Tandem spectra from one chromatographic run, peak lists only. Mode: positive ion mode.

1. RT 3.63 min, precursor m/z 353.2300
```
  155.043 | 3
  195.098 | 7
  221.114 | 8
  222.118 | 12
  225.109 | 87
  226.113 | 100
  227.085 | 3
  227.115 | 11
  241.100 | 2
  245.096 | 3
  279.156 | 15
  280.159 | 45
  281.161 | 6
  293.170 | 5
  316.196 | 6
  334.206 | 13
  335.182 | 4
  335.218 | 28
  336.177 | 35
```

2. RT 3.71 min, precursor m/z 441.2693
```
  226.082 | 5
  269.135 | 5
  295.201 | 7
  297.130 | 2
  312.228 | 4
  313.212 | 27
  323.146 | 4
  325.070 | 100
  343.081 | 5
  423.260 | 8
  424.243 | 34
```

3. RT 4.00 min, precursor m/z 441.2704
```
  157.061 | 2
  226.082 | 11
  269.135 | 10
  285.132 | 2
  285.217 | 4
  286.134 | 3
  295.201 | 14
  297.130 | 6
  312.227 | 6
  313.212 | 100
  323.146 | 6
  325.070 | 11
  327.131 | 2
  343.080 | 8
  406.233 | 4
  423.257 | 26
  424.243 | 69
```

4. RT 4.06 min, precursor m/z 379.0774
```
  188.143 | 6
  221.114 | 11
  230.055 | 7
  231.062 | 12
  231.111 | 21
  265.102 | 14
  265.289 | 7
  266.136 | 31
  281.039 | 6
  315.192 | 48
  317.209 | 28
  321.111 | 32
  322.117 | 21
  325.055 | 7
  333.159 | 14
  333.203 | 100
  335.219 | 42
  343.226 | 9
  347.052 | 16
  347.182 | 44
  361.157 | 23
  361.198 | 22
  362.157 | 15
  371.249 | 8
```

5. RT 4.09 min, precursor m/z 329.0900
```
  270.047 | 3
  271.060 | 4
  272.063 | 19
  284.063 | 8
  285.071 | 10
  295.055 | 4
  296.063 | 2
  298.042 | 5
  299.090 | 3
  300.060 | 3
  300.094 | 54
  310.079 | 2
  312.062 | 6
  313.065 | 100
  329.091 | 42
```

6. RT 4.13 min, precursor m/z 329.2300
```
  229.120 | 21
  243.136 | 7
  252.995 | 6
  258.049 | 4
  270.048 | 5
  271.061 | 7
  272.063 | 23
  273.065 | 16
  283.165 | 8
  284.063 | 10
  285.070 | 15
  286.074 | 7
  295.056 | 5
  296.059 | 4
  298.043 | 4
  299.045 | 6
  299.092 | 7
  300.094 | 71
  301.096 | 45
  302.098 | 4
  311.054 | 17
  311.198 | 14
  311.277 | 4
  312.063 | 6
  313.066 | 100
  314.068 | 86
  315.071 | 7
```

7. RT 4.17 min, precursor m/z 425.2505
```
  269.136 | 4
  281.135 | 100
  295.151 | 34
  297.216 | 3
  325.162 | 3
  335.218 | 3
  337.161 | 33
  337.235 | 8
  349.233 | 3
  357.199 | 4
  389.284 | 2
  393.224 | 3
  406.311 | 9
  407.241 | 6
  407.296 | 6
  408.249 | 5
  408.419 | 19
```

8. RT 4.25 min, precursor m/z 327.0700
```
  282.047 | 3
  283.055 | 4
  297.073 | 2
  298.079 | 15
  299.081 | 2
  310.047 | 7
  311.050 | 100
  312.052 | 14
```

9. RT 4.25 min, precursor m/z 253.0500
```
  117.032 | 3
  141.070 | 3
  169.064 | 9
  197.059 | 32
  224.046 | 3
  225.054 | 100
  226.060 | 3
  253.049 | 17
```

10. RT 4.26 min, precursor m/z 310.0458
```
  254.057 | 2
  281.044 | 100
  282.051 | 9
  310.046 | 20
```

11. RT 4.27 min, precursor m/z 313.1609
```
  269.136 | 100
  281.046 | 4
  282.047 | 7
  283.050 | 51
  284.053 | 12
  297.038 | 4
  298.046 | 2
```

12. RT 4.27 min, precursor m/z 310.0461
```
  254.057 | 2
  281.044 | 100
  282.051 | 9
  310.047 | 22
```

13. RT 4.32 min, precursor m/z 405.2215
```
  155.069 | 6
  171.063 | 5
  187.072 | 3
  263.144 | 3
  279.135 | 3
  281.154 | 3
  282.057 | 6
  292.129 | 3
  293.136 | 100
  315.193 | 4
  331.187 | 9
  333.169 | 3
  334.176 | 4
  337.105 | 4
  345.205 | 3
  357.239 | 3
  359.168 | 4
  361.237 | 4
  368.260 | 5
  373.198 | 4
  377.226 | 10
  386.269 | 37
  387.214 | 27
  387.273 | 18
```

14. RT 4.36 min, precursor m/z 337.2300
```
  81.959 | 4
  121.937 | 5
  139.921 | 5
  153.088 | 39
  196.100 | 5
  207.099 | 5
  207.136 | 10
  208.036 | 5
  208.103 | 11
  209.115 | 27
  210.118 | 45
  221.115 | 15
  222.118 | 19
  225.109 | 11
  226.113 | 12
  235.131 | 16
  236.134 | 25
  247.798 | 4
  277.218 | 11
  278.219 | 6
  279.193 | 8
  282.032 | 11
  282.060 | 6
  294.242 | 9
  300.825 | 5
  318.212 | 100
  318.243 | 28
  319.187 | 8
  319.219 | 36
```

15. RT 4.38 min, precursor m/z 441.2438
```
  146.059 | 6
  156.039 | 14
  169.047 | 12
  240.133 | 26
  269.136 | 100
  281.033 | 4
  281.135 | 12
  295.151 | 23
  295.201 | 4
  303.230 | 4
  307.150 | 9
  311.147 | 5
  311.196 | 8
  313.212 | 7
  315.141 | 9
  324.154 | 4
  325.161 | 28
  326.194 | 4
  329.156 | 40
  352.357 | 9
  353.212 | 7
  367.263 | 10
  369.385 | 7
  380.328 | 8
  394.259 | 8
  395.298 | 6
  405.277 | 8
  408.242 | 4
  410.243 | 18
  411.248 | 7
  422.267 | 35
  423.234 | 6
  423.291 | 46
  423.430 | 23
  424.243 | 14
  424.432 | 5
```

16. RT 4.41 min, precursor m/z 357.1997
```
  173.054 | 4
  201.086 | 3
  215.064 | 2
  217.081 | 100
  231.096 | 21
  243.096 | 4
  245.075 | 6
  246.083 | 5
  257.112 | 5
  259.059 | 4
  325.070 | 5
  339.050 | 2
  339.124 | 3
  339.190 | 11
```

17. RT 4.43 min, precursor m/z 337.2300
```
  195.099 | 11
  196.102 | 14
  220.169 | 17
  221.115 | 34
  222.118 | 52
  223.121 | 4
  235.130 | 22
  236.133 | 52
  251.126 | 17
  252.128 | 23
  254.217 | 2
  276.230 | 5
  277.216 | 6
  283.051 | 2
  286.685 | 2
  294.242 | 5
  306.190 | 2
  311.048 | 2
  318.212 | 100
  318.243 | 90
  319.221 | 27
```

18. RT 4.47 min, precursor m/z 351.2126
```
  87.954 | 2
  167.104 | 9
  168.107 | 4
  169.077 | 3
  207.099 | 100
  208.102 | 67
  221.114 | 53
  222.118 | 30
  251.125 | 6
  252.127 | 2
  257.009 | 3
  259.206 | 3
  263.125 | 33
  264.129 | 6
  281.027 | 3
  285.039 | 24
  286.043 | 5
  309.039 | 21
  310.045 | 4
  322.047 | 7
  323.055 | 17
  323.092 | 4
  324.058 | 4
  333.205 | 9
  334.211 | 3
  334.272 | 7
```

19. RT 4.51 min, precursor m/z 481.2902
```
  222.097 | 2
  299.126 | 2
  301.141 | 5
  318.299 | 3
  335.220 | 4
  391.246 | 4
  408.420 | 15
  409.423 | 100
  410.426 | 7
  435.288 | 6
  444.331 | 3
  462.342 | 23
  463.285 | 20
  463.349 | 8
```

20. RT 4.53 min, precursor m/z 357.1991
```
  173.055 | 2
  201.086 | 3
  217.081 | 100
  229.117 | 14
  231.096 | 14
  243.096 | 44
  245.076 | 7
  246.084 | 5
  257.112 | 75
  273.107 | 9
  277.142 | 3
  277.215 | 5
  279.113 | 3
  297.183 | 5
  312.226 | 3
  313.213 | 3
  325.070 | 74
  329.067 | 4
  338.177 | 19
  339.050 | 29
  339.118 | 3
  339.191 | 43
  339.232 | 3
```

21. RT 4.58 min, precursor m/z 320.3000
```
  266.255 | 3
  282.277 | 2
  283.282 | 39
  284.285 | 14
  300.289 | 4
  301.293 | 100
  302.295 | 38
```

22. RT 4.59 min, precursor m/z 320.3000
```
  266.253 | 4
  282.280 | 2
  283.282 | 42
  284.285 | 17
  300.288 | 5
  301.292 | 100
  302.295 | 42
```

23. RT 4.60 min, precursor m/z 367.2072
```
  105.911 | 4
  154.123 | 4
  183.099 | 7
  188.807 | 4
  207.099 | 84
  208.102 | 100
  221.114 | 42
  222.118 | 64
  231.847 | 4
  233.951 | 5
  240.043 | 5
  242.139 | 18
  308.137 | 10
  318.299 | 5
  322.178 | 5
  350.237 | 5
```

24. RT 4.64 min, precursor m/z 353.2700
```
  135.117 | 2
  149.132 | 3
  154.122 | 4
  159.116 | 2
  161.132 | 2
  163.148 | 6
  173.132 | 4
  177.163 | 3
  182.153 | 4
  187.148 | 3
  233.225 | 3
  243.210 | 31
  261.221 | 100
  263.236 | 3
  275.199 | 5
  279.232 | 5
  292.226 | 14
  293.209 | 27
  294.214 | 10
  310.237 | 9
  311.242 | 3
  325.175 | 3
  334.237 | 37
  335.161 | 5
  335.207 | 4
  335.255 | 18
```

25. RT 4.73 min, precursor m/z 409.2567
```
  169.047 | 4
  195.099 | 2
  225.110 | 2
  237.110 | 6
  239.126 | 2
  265.137 | 2
  266.172 | 3
  267.155 | 16
  269.135 | 2
  279.155 | 5
  280.164 | 89
  281.136 | 4
  283.151 | 89
  285.186 | 2
  291.156 | 2
  295.151 | 6
  297.166 | 10
  299.146 | 6
  306.181 | 3
  307.152 | 3
  309.167 | 11
  318.212 | 4
  321.166 | 7
  323.183 | 16
  333.203 | 3
  334.174 | 6
  335.183 | 100
  349.233 | 5
  381.314 | 3
  391.245 | 93
  391.298 | 10
  392.253 | 32
  409.257 | 15
```

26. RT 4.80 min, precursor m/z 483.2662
```
  325.179 | 3
  333.203 | 4
  340.200 | 4
  394.404 | 9
  395.407 | 2
  403.260 | 28
  411.430 | 11
  421.271 | 88
  423.252 | 3
  439.284 | 4
  447.249 | 61
  464.286 | 7
  465.254 | 100
  465.307 | 16
  465.477 | 22
  466.481 | 6
```

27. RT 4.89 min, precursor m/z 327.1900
```
  163.072 | 4
  243.058 | 100
  266.129 | 3
  271.059 | 4
  283.056 | 2
  295.091 | 2
  298.078 | 7
  299.091 | 8
  299.197 | 7
  309.182 | 2
  310.046 | 2
  311.050 | 40
  312.058 | 18
```

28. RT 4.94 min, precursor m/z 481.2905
```
  255.099 | 2
  269.115 | 4
  283.130 | 6
  284.138 | 3
  297.109 | 3
  301.141 | 2
  325.141 | 4
  339.156 | 11
  355.151 | 5
  372.223 | 6
  407.255 | 9
  408.420 | 5
  409.423 | 32
  435.287 | 3
  449.266 | 6
  453.299 | 3
  463.281 | 100
```

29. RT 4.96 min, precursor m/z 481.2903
```
  269.114 | 2
  283.130 | 5
  284.138 | 5
  339.155 | 4
  355.151 | 9
  407.256 | 3
  408.419 | 15
  409.422 | 100
  410.425 | 8
  449.265 | 3
  453.296 | 2
  463.281 | 56
```

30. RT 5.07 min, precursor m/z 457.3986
```
  158.085 | 5
  303.232 | 8
  313.216 | 4
  329.209 | 2
  331.227 | 3
  335.219 | 9
  339.191 | 2
  380.315 | 33
  398.326 | 100
  411.289 | 2
  421.273 | 5
  429.300 | 4
  439.286 | 26
  439.352 | 33
```

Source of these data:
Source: Aspergillus sp. 3G and Phellinus noxius
MS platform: LTQ Orbitrap Elite
Study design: Aspergillus strain 3G was cocultured with the wood-rotting fungus Phellinus noxius and the extract was analysed by LC-MS/MS. The dataset supports molecular networking, with fellutamides as a keyword of interest.
Preparation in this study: Coculture extract analysed by LC-MS/MS on an LTQ Orbitrap Elite in positive mode.
Sample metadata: strain: 3G; method: positive mode, LTQ Orbitrap Elite; treatment: co-culture with Phellinus noxius
Project: Aspergillus 3G cocultured with Phellinus noxius
Keywords: Aspergillus, Phellinus, fellutamides
Repository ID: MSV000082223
